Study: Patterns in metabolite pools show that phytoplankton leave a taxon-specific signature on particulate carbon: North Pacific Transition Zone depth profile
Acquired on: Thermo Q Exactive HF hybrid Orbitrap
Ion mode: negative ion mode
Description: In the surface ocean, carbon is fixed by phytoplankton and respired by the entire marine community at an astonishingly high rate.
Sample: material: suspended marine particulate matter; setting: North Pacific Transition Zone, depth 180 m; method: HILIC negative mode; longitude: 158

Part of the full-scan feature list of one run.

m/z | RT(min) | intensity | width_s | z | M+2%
131.036 | 13.59 | 1.8e5 | 10 | - | -
105.045 | 13.59 | 1.6e5 | 12 | - | -
130.040 | 13.59 | 1.3e5 | 11 | - | -
115.003 | 13.59 | 7.6e4 | 8 | - | -
350.868 | 13.60 | 1.5e5 | 21 | - | -
116.906 | 13.60 | 1.1e5 | 8 | - | -
88.003 | 13.60 | 9.9e4 | 18 | - | -
86.024 | 13.62 | 1.2e5 | 21 | - | -
116.934 | 13.64 | 4.4e5 | 61 | - | -
157.123 | 13.64 | 3.6e5 | 145 | - | -
89.023 | 13.64 | 2.2e5 | 67 | - | -
144.975 | 13.64 | 9.2e4 | 7 | - | -
199.170 | 13.64 | 8.4e4 | 6 | - | -
100.960 | 13.65 | 1.2e5 | 19 | - | -
180.926 | 13.67 | 2.0e5 | 16 | - | -
180.813 | 13.67 | 1.0e5 | 13 | - | -
60.974 | 13.68 | 1.6e5 | 6 | - | -
61.009 | 13.70 | 1.8e5 | 34 | - | -
188.939 | 13.70 | 1.4e5 | 30 | - | -
80.974 | 13.70 | 1.0e5 | 6 | - | -
328.880 | 13.71 | 1.3e5 | 14 | - | -
137.035 | 13.71 | 8.4e4 | 9 | - | -
256.891 | 13.73 | 1.2e5 | 6 | - | -
111.055 | 13.74 | 1.2e5 | 8 | - | -
166.957 | 13.74 | 1.2e5 | 26 | - | -
189.078 | 13.77 | 1.2e5 | 6 | - | -
112.998 | 13.77 | 8.2e4 | 8 | - | -
74.961 | 13.79 | 1.3e5 | 22 | - | -
147.067 | 13.79 | 1.1e5 | 8 | - | -
92.024 | 13.80 | 4.3e5 | 6 | - | -
91.029 | 13.80 | 3.6e5 | 18 | - | -
136.051 | 13.80 | 3.4e5 | 3 | - | -
134.035 | 13.80 | 2.9e5 | 8 | - | -
122.035 | 13.80 | 2.7e5 | 5 | - | -
163.062 | 13.80 | 2.6e5 | 21 | - | -
131.036 | 13.80 | 2.2e5 | 3 | - | -
118.040 | 13.80 | 2.1e5 | 16 | - | -
120.056 | 13.80 | 2.0e5 | 16 | - | -
123.055 | 13.80 | 2.0e5 | 20 | - | -
148.051 | 13.80 | 1.9e5 | 9 | - | -
159.067 | 13.80 | 1.8e5 | 8 | - | -
107.024 | 13.80 | 1.8e5 | 7 | - | -
121.051 | 13.80 | 1.7e5 | 10 | - | -
133.051 | 13.80 | 1.5e5 | 6 | - | -
130.040 | 13.80 | 1.4e5 | 6 | - | -
171.067 | 13.80 | 1.2e5 | 6 | - | -
74.024 | 13.80 | 1.1e5 | 18 | - | -
138.019 | 13.80 | 1.1e5 | 25 | - | -
87.044 | 13.82 | 3.0e5 | 80 | - | -
61.005 | 13.82 | 1.3e5 | 8 | - | -
240.881 | 13.82 | 7.9e4 | 5 | - | -
350.868 | 13.84 | 1.5e5 | 14 | - | -
61.027 | 13.85 | 3.3e5 | 60 | - | -
98.024 | 13.85 | 1.5e5 | 49 | - | -
216.831 | 13.87 | 1.6e5 | 48 | - | -
88.987 | 13.88 | 1.4e5 | 42 | - | -
171.139 | 13.88 | 1.2e5 | 19 | - | -
145.051 | 13.90 | 4.1e5 | 4 | - | -
81.045 | 13.90 | 2.0e5 | 14 | - | -
134.035 | 13.90 | 1.9e5 | 5 | - | -
105.045 | 13.90 | 1.8e5 | 6 | - | -
133.051 | 13.90 | 1.6e5 | 6 | - | -
157.015 | 13.90 | 1.4e5 | 18 | - | -
121.051 | 13.90 | 1.2e5 | 5 | - | -
168.050 | 13.90 | 1.1e5 | 9 | - | -
328.880 | 13.91 | 1.5e5 | 15 | - | -
130.040 | 13.91 | 1.5e5 | 6 | - | -
312.012 | 13.91 | 9.4e4 | 16 | - | -
61.009 | 13.93 | 1.8e5 | 12 | - | -
237.125 | 13.93 | 8.8e4 | 7 | - | -
103.003 | 13.94 | 2.6e5 | 8 | - | -
115.003 | 13.94 | 1.5e5 | 18 | - | -
122.967 | 13.94 | 1.0e5 | 32 | - | -
134.864 | 13.97 | 4.5e5 | 40 | - | -
60.975 | 13.97 | 2.2e5 | 17 | - | -
86.024 | 13.97 | 1.2e5 | 16 | - | -
221.801 | 13.99 | 2.3e5 | 54 | - | -
61.010 | 14.01 | 2.1e5 | 32 | - | -
88.003 | 14.01 | 1.1e5 | 10 | - | -
173.828 | 14.02 | 8.9e4 | 9 | - | -
227.559 | 14.04 | 2.4e5 | 35 | - | -
60.968 | 14.04 | 1.9e5 | 8 | - | -
80.011 | 14.05 | 1.8e5 | 54 | - | -
145.051 | 14.07 | 3.7e5 | 5 | - | -
61.036 | 14.07 | 3.0e5 | 46 | - | -
148.051 | 14.07 | 2.4e5 | 7 | - | -
134.035 | 14.07 | 1.8e5 | 4 | - | -
159.067 | 14.07 | 1.4e5 | 5 | - | -
131.036 | 14.08 | 2.6e5 | 6 | - | -
157.051 | 14.08 | 2.0e5 | 6 | - | -
120.056 | 14.08 | 2.0e5 | 7 | - | -
118.040 | 14.08 | 2.0e5 | 10 | - | -
227.563 | 14.08 | 1.9e5 | 6 | - | -
272.020 | 14.10 | 8.7e4 | 6 | - | -
248.055 | 14.13 | 8.6e4 | 6 | - | -
115.076 | 14.14 | 4.4e5 | 53 | - | -
212.835 | 14.14 | 3.4e5 | 66 | - | -
129.055 | 14.14 | 1.8e5 | 98 | - | -
144.975 | 14.14 | 1.4e5 | 45 | - | -
88.987 | 14.14 | 1.3e5 | 6 | - | -
